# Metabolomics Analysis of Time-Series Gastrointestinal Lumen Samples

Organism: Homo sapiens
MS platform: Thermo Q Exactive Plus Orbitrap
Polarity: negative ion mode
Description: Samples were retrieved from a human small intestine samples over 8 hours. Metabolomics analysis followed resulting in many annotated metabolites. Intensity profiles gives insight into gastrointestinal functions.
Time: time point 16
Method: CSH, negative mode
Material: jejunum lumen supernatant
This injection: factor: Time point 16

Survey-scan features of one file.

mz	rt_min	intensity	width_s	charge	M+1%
637.539	2.71	8.2e5	2	1	46
551.357	2.71	4.8e5	3	1	20
127.000	2.71	3.4e5	15	-	-
659.524	2.71	2.8e5	2	-	-
325.183	2.71	2.4e5	4	-	-
378.274	2.71	2.4e5	2	-	-
156.996	2.71	1.9e5	7	-	-
416.466	2.71	1.8e5	2	-	-
276.942	2.71	9.8e4	8	-	-
398.289	2.72	6.5e5	3	1	27
212.058	2.72	6.0e5	17	-	-
293.175	2.72	4.5e5	5	-	-
421.293	2.72	2.8e5	4	-	-
304.207	2.72	9.7e4	3	-	-
212.014	2.72	8.0e5	4	-	-
270.251	2.72	2.4e5	7	-	-
418.911	2.72	1.0e5	8	-	-
116.024	2.72	8.8e4	12	-	-
433.333	2.73	1.9e5	5	-	-
374.893	2.73	1.9e5	3	-	-
172.952	2.74	8.6e4	8	-	-
142.039	2.75	1.2e5	6	-	-
212.020	2.75	9.2e5	4	-	-
212.051	2.75	2.0e5	5	-	-
114.935	2.77	1.3e5	5	-	-
547.306	2.77	7.6e5	3	1	38
116.325	2.77	7.2e5	4	-	-
797.577	2.77	4.2e5	3	1	55
116.328	2.77	3.6e5	4	-	-
650.353	2.77	2.9e5	3	1	54
116.576	2.77	2.2e5	4	-	-
523.261	2.77	2.2e5	3	-	-
549.284	2.77	1.5e5	3	-	-
304.213	2.77	1.4e5	4	-	-
643.260	2.77	1.4e5	3	-	-
629.309	2.77	1.3e5	2	-	-
116.579	2.77	9.9e4	4	-	-
563.285	2.78	2.5e5	4	-	-
533.290	2.78	1.5e5	3	-	-
213.020	2.78	1.4e5	13	-	-
212.927	2.79	3.2e5	3	-	-
211.226	2.79	2.8e5	8	-	-
146.023	2.79	1.2e5	4	-	-
212.092	2.80	3.5e5	23	-	-
673.391	2.81	4.6e5	3	1	47
137.026	2.81	3.3e5	4	-	-
142.977	2.82	1.7e5	18	-	-
491.318	2.82	1.1e5	2	-	-
434.860	2.82	1.0e5	8	-	-
201.024	2.83	1.1e5	8	-	-
212.096	2.83	2.5e5	24	-	-
625.539	2.84	3.9e5	2	-	-
601.522	2.84	2.2e5	2	-	-
369.227	2.84	1.6e5	2	-	-
365.235	2.85	8.3e5	3	1	18
505.334	2.85	7.9e5	3	1	28
212.014	2.85	6.3e5	4	-	-
469.264	2.85	3.5e5	15	-	-
443.212	2.85	3.1e5	2	-	-
155.945	2.85	3.1e5	15	-	-
156.942	2.85	2.5e5	16	-	-
433.253	2.85	1.5e5	3	-	-
337.235	2.85	1.4e5	3	-	-
236.970	2.85	1.2e5	4	-	-
135.034	2.86	2.3e5	11	-	-
220.019	2.86	1.5e5	12	-	-
316.922	2.86	1.1e5	3	-	-
352.928	2.86	1.0e5	7	-	-
139.005	2.87	3.3e5	3	-	-
118.028	2.87	1.4e5	3	-	-
123.900	2.87	1.1e5	3	-	-
334.105	2.87	8.7e4	15	-	-
212.020	2.88	9.2e5	3	-	-
202.944	2.88	9.6e4	4	-	-
293.890	2.88	8.8e4	13	-	-
242.175	2.89	3.7e5	3	-	-
116.971	2.89	1.7e5	7	-	-
607.384	2.89	8.8e4	3	-	-
232.978	2.90	4.1e5	15	-	-
215.003	2.90	3.6e5	15	-	-
370.867	2.91	1.2e5	4	-	-
353.086	2.91	8.9e4	3	-	-
288.908	2.92	3.5e5	10	-	-
234.920	2.92	3.3e5	15	-	-
175.952	2.92	1.1e5	3	-	-
474.852	2.92	9.5e4	3	-	-
210.930	2.93	6.1e5	17	-	-
297.996	2.93	1.1e5	7	-	-
310.901	2.94	2.6e5	15	-	-
233.923	2.94	2.3e5	12	-	-
292.945	2.94	1.9e5	13	-	-
374.893	2.94	1.9e5	16	-	-
355.321	2.94	1.4e5	5	-	-
467.318	2.94	1.1e5	2	-	-
212.099	2.95	1.2e5	7	-	-
389.289	2.95	4.4e5	3	1	23
353.305	2.95	1.4e5	2	-	-
353.087	2.96	1.0e5	4	-	-
137.026	2.97	2.7e5	3	-	-
394.262	2.97	1.3e5	7	-	-
226.090	2.97	9.4e4	15	-	-
209.933	2.98	1.4e5	10	-	-
479.318	2.99	4.5e5	3	1	25
212.055	2.99	3.6e5	10	-	-
124.967	2.99	9.8e4	18	-	-
137.026	2.99	3.1e5	4	-	-
445.220	2.99	2.3e5	10	1	40
381.336	2.99	1.1e5	4	-	-
335.076	2.99	9.6e4	11	-	-
364.888	2.99	9.6e4	3	-	-
136.935	2.99	9.4e4	3	-	-
286.911	3.00	7.5e5	11	-	-
760.517	3.00	4.0e5	2	-	-
116.971	3.00	2.1e5	3	-	-
262.020	3.00	2.0e5	13	-	-
409.243	3.00	1.8e5	6	-	-
287.910	3.00	1.6e5	3	-	-
268.900	3.00	1.2e5	9	-	-
174.952	3.02	8.5e5	16	-	-
292.890	3.02	3.2e5	15	-	-
212.052	3.02	2.5e5	2	-	-
470.267	3.02	9.9e4	2	-	-
242.175	3.02	4.0e5	2	-	-
439.282	3.02	1.6e5	3	-	-
483.326	3.02	1.2e5	2	-	-
199.169	3.02	1.2e5	2	-	-
297.152	3.03	1.2e5	3	-	-
336.909	3.04	1.9e5	4	-	-
358.945	3.04	1.6e5	5	-	-
276.942	3.04	1.6e5	2	-	-
461.247	3.05	3.9e5	2	-	-
405.543	3.05	3.1e5	2	-	-
212.926	3.05	2.7e5	7	-	-
211.226	3.05	2.5e5	4	-	-
223.019	3.05	2.1e5	12	-	-
369.299	3.05	3.2e5	2	-	-
336.963	3.05	2.5e5	3	-	-
299.005	3.05	2.5e5	5	-	-
304.211	3.05	1.4e5	4	-	-
409.292	3.05	1.1e5	6	-	-
215.081	3.05	1.0e5	5	-	-
695.562	3.06	7.8e5	2	1	16
293.174	3.06	6.1e5	4	1	17
506.375	3.06	5.8e5	3	-	-
464.329	3.06	5.6e5	3	-	-
433.333	3.06	5.2e5	3	-	-
449.310	3.06	4.2e5	4	1	27
254.960	3.06	3.9e5	24	-	-
298.129	3.06	3.1e5	3	-	-
418.912	3.06	1.5e5	7	-	-
316.103	3.06	1.2e5	4	-	-
139.005	3.06	7.0e5	4	-	-
358.150	3.06	4.9e5	4	-	-
234.974	3.06	4.9e5	10	-	-
491.357	3.06	4.4e5	4	-	-
314.927	3.06	3.2e5	34	-	-
414.886	3.06	2.3e5	12	-	-
135.034	3.07	2.4e5	9	-	-
396.929	3.07	2.2e5	18	-	-
159.974	3.07	1.9e5	5	-	-
176.948	3.08	4.1e5	7	-	-
175.952	3.08	1.2e5	5	-	-
142.977	3.08	1.2e5	3	-	-
166.031	3.09	2.2e5	25	-	-
199.169	3.09	1.1e5	7	-	-
212.045	3.09	1.0e5	4	-	-
325.183	3.10	3.3e5	31	-	-
292.890	3.10	2.9e5	7	-	-
220.019	3.10	1.9e5	8	-	-
262.020	3.10	1.6e5	6	-	-
382.914	3.10	1.1e5	5	-	-
268.900	3.10	1.0e5	5	-	-
114.935	3.10	1.0e5	3	-	-
353.086	3.10	9.5e4	4	-	-
945.485	3.11	4.3e5	2	1	52
215.003	3.11	3.5e5	6	-	-
137.026	3.11	3.4e5	3	-	-
233.923	3.11	2.3e5	6	-	-
495.313	3.11	2.0e5	2	-	-
232.978	3.11	3.3e5	6	-	-
212.926	3.11	3.0e5	12	-	-
310.901	3.11	2.6e5	5	-	-
148.112	3.11	1.4e5	12	-	-
287.910	3.11	1.1e5	4	-	-
297.996	3.11	1.1e5	4	-	-
210.930	3.12	6.2e5	6	-	-
234.920	3.12	3.0e5	7	-	-
135.034	3.12	2.6e5	13	-	-
116.927	3.12	1.4e5	4	-	-
209.933	3.12	1.3e5	5	-	-
226.090	3.12	1.1e5	7	-	-
212.041	3.12	9.0e4	6	-	-
445.220	3.13	4.8e5	5	1	23
469.264	3.13	4.7e5	7	1	27
288.908	3.13	3.1e5	5	-	-
155.945	3.13	2.6e5	6	-	-
409.243	3.13	2.5e5	6	-	-
332.269	3.13	2.4e5	15	-	-
394.261	3.13	1.8e5	7	-	-
370.867	3.13	1.1e5	4	-	-
648.369	3.13	1.0e5	5	-	-
469.210	3.13	9.6e4	5	-	-
286.911	3.14	6.5e5	5	-	-
202.986	3.14	2.0e5	7	-	-
364.888	3.14	1.1e5	3	-	-
291.006	3.14	8.9e4	3	-	-
116.971	3.15	1.5e5	3	-	-
344.929	3.15	1.0e5	15	-	-
417.204	3.15	9.4e5	2	1	32
381.227	3.15	8.1e5	3	1	32
493.334	3.15	5.3e5	3	1	29
212.096	3.15	2.1e5	5	-	-
758.501	3.15	1.6e5	3	-	-
227.201	3.15	1.1e5	6	-	-
284.989	3.15	9.9e4	3	-	-
381.008	3.15	9.7e4	3	-	-
142.039	3.15	9.3e4	6	-	-
174.952	3.16	8.5e5	8	-	-
427.232	3.16	3.1e5	3	1	31
137.026	3.16	2.7e5	8	-	-
213.019	3.16	1.5e5	13	-	-
708.519	3.16	1.2e5	3	-	-
212.058	3.17	7.5e5	53	-	-
212.055	3.17	3.0e5	6	-	-
218.005	3.17	1.5e5	5	-	-
419.352	3.17	1.3e5	2	-	-
445.352	3.17	1.3e5	2	-	-
215.009	3.17	1.2e5	10	-	-
215.081	3.17	1.1e5	4	-	-
276.942	3.17	1.0e5	6	-	-
139.005	3.17	6.9e5	4	-	-
491.357	3.17	6.0e5	5	-	-
486.311	3.17	1.9e5	2	-	-
344.134	3.17	1.4e5	6	-	-
443.300	3.18	8.5e5	2	1	28
487.307	3.18	7.8e5	4	-	-
500.326	3.18	5.2e5	2	-	-
483.326	3.18	2.4e5	5	-	-
298.129	3.18	1.9e5	5	-	-
419.318	3.19	5.8e5	3	1	20
449.311	3.19	5.8e5	4	-	-
358.150	3.19	5.8e5	4	-	-
114.329	3.19	3.0e5	3	-	-
141.000	3.20	7.8e5	41	-	-
671.519	3.20	7.1e5	2	-	-
463.306	3.20	1.9e5	3	-	-
319.240	3.20	1.8e5	2	-	-
468.313	3.20	8.6e5	3	1	46
421.297	3.20	7.2e5	3	-	-
284.579	3.20	4.7e5	2	-	-
281.955	3.20	4.2e5	2	-	-
304.211	3.20	4.2e5	2	-	-
725.572	3.20	4.1e5	2	-	-
687.576	3.20	3.7e5	2	-	-
463.344	3.20	1.9e5	2	-	-
523.254	3.20	1.3e5	3	-	-
341.221	3.21	5.8e5	3	-	-
383.242	3.21	5.7e5	4	-	-
345.280	3.21	4.2e5	3	-	-
171.101	3.21	3.8e5	4	-	-
347.276	3.21	2.0e5	2	-	-
729.624	3.22	4.5e5	3	1	36
256.235	3.22	4.1e5	15	-	-
728.545	3.22	4.6e5	2	-	-
393.276	3.23	6.5e5	2	-	-
395.273	3.23	4.0e5	3	-	-
507.349	3.24	3.7e5	2	-	-
214.065	3.24	1.6e5	4	-	-
409.243	3.25	1.6e5	2	-	-
213.019	3.25	1.3e5	2	-	-
382.914	3.25	1.2e5	10	-	-
784.517	3.25	2.3e5	2	-	-
469.264	3.26	3.2e5	28	-	-
269.248	3.26	1.4e5	3	-	-
227.201	3.26	1.1e5	8	-	-
142.977	3.26	1.0e5	14	-	-
232.978	3.27	3.1e5	50	-	-
335.076	3.27	1.0e5	13	-	-
374.893	3.28	1.4e5	4	-	-
212.048	3.28	1.4e5	4	-	-
199.169	3.28	1.2e5	5	-	-
116.024	3.28	1.0e5	4	-	-
405.266	3.29	8.7e5	2	1	20
483.243	3.29	2.6e5	3	-	-
641.553	3.29	2.4e5	2	1	49
213.134	3.29	1.4e5	28	-	-
446.222	3.29	1.1e5	5	-	-
734.535	3.30	3.2e5	2	1	35
419.292	3.30	1.1e5	2	-	-
712.550	3.31	9.0e5	2	1	48
443.336	3.31	2.2e5	2	-	-
393.276	3.31	4.4e5	2	1	12
171.138	3.31	1.5e5	7	-	-
370.867	3.31	1.3e5	3	-	-
114.935	3.31	1.3e5	6	-	-
284.989	3.31	1.1e5	6	-	-
212.096	3.32	1.9e5	9	-	-
447.217	3.32	1.6e5	8	-	-
415.305	3.32	1.5e5	10	-	-
310.901	3.33	2.3e5	22	-	-
445.220	3.35	4.0e5	16	-	-
254.960	3.35	2.4e5	11	-	-
462.255	3.35	2.0e5	4	-	-
925.519	3.35	1.3e5	2	-	-
381.008	3.35	1.1e5	7	-	-
469.209	3.35	1.0e5	4	-	-
143.070	3.35	9.6e4	4	-	-
418.911	3.36	1.5e5	8	-	-
209.933	3.36	1.4e5	5	-	-
213.020	3.36	1.4e5	13	-	-
142.039	3.36	9.5e4	9	-	-
292.890	3.37	3.0e5	50	-	-
146.023	3.38	8.9e4	10	-	-
760.517	3.38	4.9e5	3	1	51
246.980	3.38	1.1e5	12	-	-
220.019	3.39	1.6e5	12	-	-
297.279	3.39	1.2e5	3	-	-
287.910	3.39	1.1e5	6	-	-
211.226	3.40	2.5e5	6	-	-
445.367	3.40	1.3e5	2	-	-
389.289	3.40	1.0e5	6	-	-
212.020	3.41	8.8e5	8	1	10
394.261	3.41	1.8e5	6	-	-
290.904	3.41	1.0e5	4	-	-
393.283	3.41	2.0e5	10	-	-
212.099	3.41	1.7e5	11	-	-
286.911	3.42	6.2e5	30	-	-
595.376	3.42	1.6e5	2	-	-
269.248	3.42	1.2e5	3	-	-
383.352	3.43	5.0e5	3	1	26
766.477	3.43	3.4e5	3	1	46
174.952	3.44	8.9e5	112	-	-
373.009	3.44	1.0e5	12	-	-
116.971	3.44	1.8e5	13	-	-
135.034	3.45	2.3e5	13	-	-
309.279	3.45	1.5e5	2	-	-
736.518	3.46	7.9e5	2	1	55
137.026	3.46	2.3e5	3	-	-
292.945	3.46	1.6e5	9	-	-
269.248	3.46	1.3e5	4	-	-
470.266	3.46	1.2e5	7	-	-
299.005	3.47	1.7e5	16	-	-
742.507	3.47	1.6e5	2	-	-
311.295	3.47	1.5e5	2	-	-
414.886	3.47	1.3e5	8	-	-
214.065	3.47	1.3e5	5	-	-
474.852	3.47	1.1e5	4	-	-
366.992	3.47	1.1e5	4	-	-
209.003	3.47	9.7e4	7	-	-
426.932	3.47	9.2e4	5	-	-
213.136	3.48	1.5e5	5	-	-
336.909	3.48	1.4e5	10	-	-
175.952	3.48	1.0e5	2	-	-
127.000	3.48	7.1e5	18	-	-
358.945	3.48	1.2e5	2	-	-
212.096	3.49	1.9e5	15	-	-
450.312	3.49	1.1e5	4	-	-
156.996	3.49	1.0e5	5	-	-
201.024	3.49	9.0e4	24	-	-
211.226	3.50	2.4e5	3	-	-
212.927	3.50	2.4e5	2	-	-
792.492	3.50	2.2e5	2	1	24
844.535	3.50	1.4e5	1	-	-
336.963	3.51	1.1e5	10	-	-
212.117	3.51	8.7e4	6	-	-
686.534	3.52	5.8e5	2	1	51
344.929	3.52	1.2e5	9	-	-
447.217	3.53	1.7e5	3	-	-
215.081	3.53	1.0e5	2	-	-
366.992	3.53	8.8e4	1	-	-
736.517	3.54	8.5e5	2	1	51
156.942	3.54	2.7e5	22	-	-
212.102	3.54	1.4e5	3	-	-
268.900	3.54	1.4e5	3	-	-
230.048	3.54	9.7e4	7	-	-
694.465	3.54	3.7e5	3	1	42
212.048	3.54	1.5e5	11	-	-
213.022	3.54	1.3e5	2	-	-
210.930	3.55	5.4e5	98	-	-
135.034	3.55	2.2e5	4	-	-
213.133	3.55	1.5e5	14	-	-
789.513	3.55	1.3e5	2	-	-
629.477	3.55	1.3e5	5	-	-
141.000	3.56	8.2e5	5	-	-
431.336	3.56	5.8e5	3	1	31
768.523	3.56	3.3e5	2	1	49
137.026	3.56	2.4e5	9	-	-
794.553	3.56	2.3e5	2	-	-
394.261	3.56	2.0e5	9	-	-
407.292	3.56	1.6e5	2	-	-
409.289	3.56	1.5e5	2	-	-
148.112	3.56	1.5e5	7	-	-
325.310	3.57	1.1e5	3	-	-
820.509	3.58	6.4e5	3	1	46
397.331	3.58	5.5e5	2	1	30
184.626	3.58	3.4e5	2	-	-
555.440	3.58	2.2e5	8	-	-
492.361	3.58	2.0e5	2	-	-
482.331	3.58	2.0e5	7	-	-
184.631	3.58	1.5e5	3	-	-
